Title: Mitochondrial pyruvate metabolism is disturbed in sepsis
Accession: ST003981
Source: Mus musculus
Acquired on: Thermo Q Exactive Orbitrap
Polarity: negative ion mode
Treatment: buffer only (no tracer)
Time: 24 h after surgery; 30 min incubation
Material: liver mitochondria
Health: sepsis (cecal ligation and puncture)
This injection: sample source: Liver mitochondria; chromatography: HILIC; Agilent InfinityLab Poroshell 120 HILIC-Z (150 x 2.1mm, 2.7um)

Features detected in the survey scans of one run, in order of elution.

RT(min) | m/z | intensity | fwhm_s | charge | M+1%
8.76 | 216.928 | 4.3e6 | 6 | - | -
8.76 | 295.910 | 2.4e6 | 11 | - | -
8.76 | 439.085 | 1.4e6 | 7 | - | -
8.76 | 294.912 | 1.4e6 | 10 | - | -
8.76 | 185.887 | 1.3e6 | 9 | - | -
8.76 | 355.931 | 1.1e6 | 10 | - | -
8.76 | 254.958 | 1.1e6 | 9 | - | -
8.76 | 310.886 | 8.5e5 | 6 | - | -
8.76 | 314.904 | 7.7e5 | 5 | - | -
8.76 | 298.176 | 7.1e5 | 12 | - | -
8.76 | 196.895 | 6.5e5 | 6 | - | -
8.76 | 201.017 | 5.7e5 | 8 | - | -
8.77 | 213.908 | 1.1e7 | 10 | 1 | 2
8.77 | 178.973 | 9.9e6 | 10 | 1 | 2
8.77 | 212.910 | 6.8e6 | 8 | 1 | 3
8.77 | 176.936 | 3.6e6 | 6 | - | -
8.77 | 174.947 | 3.0e6 | 8 | - | -
8.77 | 186.885 | 2.3e6 | 10 | - | -
8.77 | 280.167 | 2.0e6 | 11 | - | -
8.77 | 207.051 | 1.8e6 | 5 | - | -
8.77 | 191.020 | 1.5e6 | 16 | - | -
8.77 | 209.066 | 1.3e6 | 5 | - | -
8.77 | 273.929 | 1.2e6 | 10 | - | -
8.77 | 260.975 | 1.1e6 | 11 | - | -
8.77 | 98.974 | 7.5e5 | 7 | - | -
8.77 | 181.947 | 5.9e5 | 9 | - | -
8.77 | 296.162 | 5.1e5 | 11 | - | -
8.77 | 164.957 | 5.0e5 | 10 | - | -
8.77 | 377.913 | 4.6e5 | 14 | - | -
8.78 | 206.967 | 8.2e5 | 11 | - | -
8.78 | 168.921 | 6.2e5 | 8 | - | -
8.78 | 238.981 | 5.3e5 | 10 | - | -
8.79 | 96.971 | 6.5e5 | 4 | - | -
8.80 | 173.057 | 2.1e6 | 5 | - | -
8.81 | 119.035 | 7.9e6 | 39 | - | -
8.81 | 152.996 | 7.1e6 | 5 | 1 | 3
8.81 | 156.991 | 9.8e5 | 181 | - | -
8.82 | 124.991 | 3.9e6 | 6 | - | -
8.82 | 146.046 | 2.9e6 | 53 | 1 | 6
8.83 | 318.227 | 4.3e6 | 87 | 1 | 18
8.83 | 304.212 | 1.1e6 | 6 | - | -
8.85 | 294.183 | 1.0e6 | 6 | - | -
8.85 | 321.230 | 9.0e5 | 9 | 1 | 16
8.85 | 272.136 | 5.7e5 | 5 | - | -
8.85 | 332.138 | 5.6e5 | 6 | - | -
8.85 | 212.928 | 5.1e5 | 7 | - | -
8.85 | 127.874 | 5.0e5 | 5 | - | -
8.86 | 210.931 | 3.0e6 | 7 | - | -
8.86 | 187.885 | 1.6e6 | 6 | - | -
8.86 | 189.882 | 1.0e6 | 5 | - | -
8.86 | 298.141 | 1.0e6 | 9 | - | -
8.86 | 232.087 | 9.1e5 | 5 | - | -
8.86 | 270.139 | 8.8e5 | 5 | - | -
8.86 | 212.927 | 7.8e5 | 6 | - | -
8.86 | 136.892 | 6.8e5 | 5 | - | -
8.86 | 72.943 | 6.7e5 | 5 | - | -
8.86 | 188.866 | 6.3e5 | 16 | - | -
8.86 | 70.946 | 6.2e5 | 5 | - | -
8.86 | 134.943 | 6.0e5 | 6 | - | -
8.86 | 310.105 | 5.7e5 | 8 | - | -
8.86 | 272.155 | 5.5e5 | 5 | - | -
8.86 | 118.970 | 5.0e5 | 7 | - | -
8.87 | 211.929 | 4.5e6 | 8 | 1 | 4
8.87 | 134.895 | 2.2e6 | 5 | - | -
8.87 | 132.946 | 1.9e6 | 6 | - | -
8.87 | 194.095 | 1.4e6 | 13 | - | -
8.87 | 210.090 | 8.4e5 | 14 | - | -
8.87 | 234.084 | 5.9e5 | 5 | - | -
8.87 | 165.837 | 5.8e5 | 5 | - | -
8.87 | 233.077 | 5.7e5 | 7 | - | -
8.87 | 214.924 | 4.6e5 | 6 | - | -
8.87 | 197.022 | 4.6e5 | 12 | - | -
8.88 | 189.864 | 1.4e6 | 18 | - | -
8.88 | 163.840 | 5.8e5 | 5 | - | -
8.88 | 215.033 | 4.8e5 | 11 | - | -
8.89 | 229.082 | 1.7e6 | 13 | - | -
8.89 | 154.928 | 1.2e6 | 15 | - | -
8.89 | 242.078 | 9.6e5 | 10 | - | -
8.89 | 130.957 | 8.7e5 | 7 | - | -
8.89 | 293.931 | 8.4e5 | 8 | - | -
8.89 | 196.092 | 4.4e5 | 11 | - | -
8.90 | 377.084 | 1.6e6 | 8 | 1 | 15
8.90 | 326.063 | 1.1e6 | 15 | - | -
8.92 | 72.993 | 1.9e6 | 134 | - | -
8.92 | 338.108 | 1.5e6 | 11 | - | -
8.93 | 115.921 | 1.2e7 | 6 | - | -
8.93 | 236.971 | 1.1e7 | 40 | - | -
8.93 | 346.294 | 5.7e5 | 10 | - | -
8.94 | 228.143 | 1.1e6 | 24 | - | -
8.94 | 141.019 | 5.0e5 | 8 | - | -
8.96 | 187.072 | 1.6e6 | 13 | - | -
8.96 | 243.098 | 1.4e6 | 22 | 1 | 14
8.96 | 122.907 | 7.7e5 | 28 | - | -
8.96 | 140.918 | 5.4e5 | 23 | - | -
8.97 | 206.967 | 5.4e5 | 76 | - | -
8.98 | 227.140 | 9.4e6 | 29 | - | -
8.98 | 99.009 | 1.7e6 | 23 | - | -
8.98 | 208.983 | 9.0e5 | 12 | - | -
8.98 | 187.001 | 6.0e5 | 12 | - | -
8.98 | 206.960 | 4.8e5 | 14 | - | -
8.99 | 169.051 | 5.1e5 | 82 | - | -
9.00 | 115.921 | 1.3e7 | 4 | - | -
9.00 | 171.028 | 3.0e6 | 17 | - | -
9.00 | 205.963 | 9.2e5 | 14 | - | -
9.01 | 138.074 | 2.3e6 | 12 | - | -
9.01 | 204.965 | 1.2e6 | 14 | - | -
9.01 | 372.090 | 8.7e5 | 13 | - | -
9.01 | 185.012 | 4.6e5 | 15 | - | -
9.02 | 221.083 | 7.8e5 | 12 | - | -
9.02 | 138.077 | 6.9e5 | 12 | - | -
9.02 | 137.068 | 5.4e5 | 11 | - | -
9.02 | 285.085 | 4.6e5 | 17 | - | -
9.03 | 203.082 | 5.6e6 | 16 | 1 | 10
9.03 | 113.024 | 2.3e6 | 4 | - | -
9.03 | 353.082 | 4.6e5 | 13 | - | -
9.04 | 278.113 | 5.5e5 | 14 | - | -
9.05 | 155.002 | 1.1e7 | 16 | - | -
9.05 | 144.045 | 7.5e5 | 18 | - | -
9.05 | 175.025 | 4.6e5 | 16 | - | -
9.06 | 215.053 | 5.8e5 | 17 | - | -
9.07 | 210.038 | 7.3e5 | 14 | - | -
9.07 | 201.038 | 6.6e5 | 31 | - | -
9.10 | 199.022 | 7.5e5 | 25 | - | -
9.10 | 141.019 | 4.7e5 | 8 | - | -
9.11 | 300.126 | 1.9e6 | 82 | - | -
9.12 | 245.113 | 1.1e7 | 18 | 1 | 11
9.12 | 113.024 | 2.4e6 | 3 | - | -
9.16 | 99.009 | 1.9e6 | 8 | - | -
9.16 | 171.103 | 4.8e5 | 245 | - | -
9.18 | 322.113 | 9.9e5 | 13 | - | -
9.19 | 213.078 | 4.6e5 | 12 | - | -
9.20 | 286.090 | 2.1e6 | 14 | - | -
9.21 | 229.011 | 6.0e6 | 16 | 1 | 6
9.23 | 137.024 | 8.9e5 | 224 | - | -
9.24 | 99.009 | 1.9e6 | 7 | - | -
9.24 | 157.012 | 1.1e6 | 102 | - | -
9.24 | 483.133 | 5.1e5 | 108 | - | -
9.25 | 402.132 | 8.0e5 | 117 | - | -
9.29 | 302.232 | 1.5e6 | 191 | - | -
9.29 | 259.022 | 1.2e6 | 24 | - | -
9.29 | 345.274 | 6.1e5 | 77 | - | -
9.30 | 401.129 | 5.2e6 | 126 | - | -
9.30 | 249.054 | 1.9e6 | 14 | - | -
9.30 | 289.032 | 1.7e6 | 16 | - | -
9.35 | 223.020 | 1.9e6 | 170 | - | -
9.35 | 283.027 | 4.8e5 | 44 | - | -
9.38 | 300.038 | 1.5e6 | 33 | - | -
9.39 | 274.129 | 6.9e5 | 92 | - | -
9.41 | 155.002 | 1.2e7 | 22 | - | -
9.41 | 114.934 | 2.0e6 | 184 | - | -
9.42 | 185.043 | 4.3e6 | 129 | - | -
9.42 | 145.062 | 1.2e6 | 171 | - | -
9.42 | 136.991 | 5.7e5 | 42 | - | -
9.44 | 154.996 | 4.8e5 | 152 | - | -
9.45 | 341.107 | 2.7e6 | 120 | 1 | 14
9.47 | 198.905 | 5.0e5 | 142 | - | -
9.49 | 171.006 | 1.1e7 | 7 | - | -
9.49 | 94.030 | 2.7e6 | 1116 | - | -
9.49 | 169.017 | 1.8e6 | 37 | - | -
9.49 | 240.870 | 1.0e6 | 137 | - | -
9.49 | 234.872 | 6.4e5 | 107 | - | -
9.50 | 162.893 | 1.6e6 | 193 | - | -
9.50 | 118.030 | 7.6e5 | 621 | - | -
9.50 | 119.025 | 4.5e5 | 91 | - | -
9.53 | 155.002 | 1.1e7 | 5 | - | -
9.53 | 235.973 | 9.8e6 | 16 | - | -
9.53 | 119.035 | 9.0e6 | 44 | - | -
9.53 | 161.046 | 7.4e6 | 55 | - | -
9.53 | 122.025 | 7.0e6 | 65 | - | -
9.53 | 99.009 | 2.1e6 | 19 | - | -
9.53 | 136.040 | 1.1e6 | 335 | - | -
9.53 | 169.062 | 1.0e6 | 182 | - | -
9.53 | 125.024 | 8.6e5 | 104 | - | -
9.53 | 109.029 | 6.8e5 | 269 | - | -
9.53 | 201.904 | 6.3e5 | 128 | - | -
9.53 | 202.903 | 6.1e5 | 140 | - | -
9.53 | 123.009 | 5.4e5 | 166 | - | -
9.53 | 183.066 | 5.0e5 | 3 | - | -
9.54 | 101.024 | 1.2e7 | 44 | - | -
9.54 | 130.944 | 8.6e6 | 41 | - | -
9.54 | 147.030 | 6.8e5 | 44 | - | -
9.54 | 253.009 | 6.6e5 | 20 | - | -
9.54 | 141.019 | 4.9e5 | 8 | - | -
9.55 | 159.894 | 1.1e6 | 174 | - | -
9.56 | 171.006 | 1.3e7 | 5 | 1 | 3
9.57 | 307.078 | 1.1e7 | 16 | - | -
9.57 | 328.057 | 8.8e6 | 18 | 1 | 11
9.57 | 505.270 | 1.4e6 | 18 | 1 | 23
9.57 | 306.066 | 6.5e5 | 14 | - | -
9.57 | 361.994 | 5.5e5 | 16 | - | -
9.58 | 272.088 | 1.0e6 | 16 | - | -
9.58 | 306.084 | 8.1e5 | 15 | - | -
9.59 | 96.970 | 1.3e7 | 12 | - | -
9.59 | 134.895 | 1.3e6 | 22 | - | -
9.60 | 308.071 | 4.2e6 | 17 | 1 | 11
9.60 | 308.079 | 1.0e6 | 13 | - | -
9.60 | 360.121 | 7.8e5 | 14 | - | -
9.60 | 307.072 | 7.7e5 | 13 | - | -
9.60 | 238.869 | 7.5e5 | 127 | - | -
9.61 | 155.002 | 1.0e7 | 7 | - | -
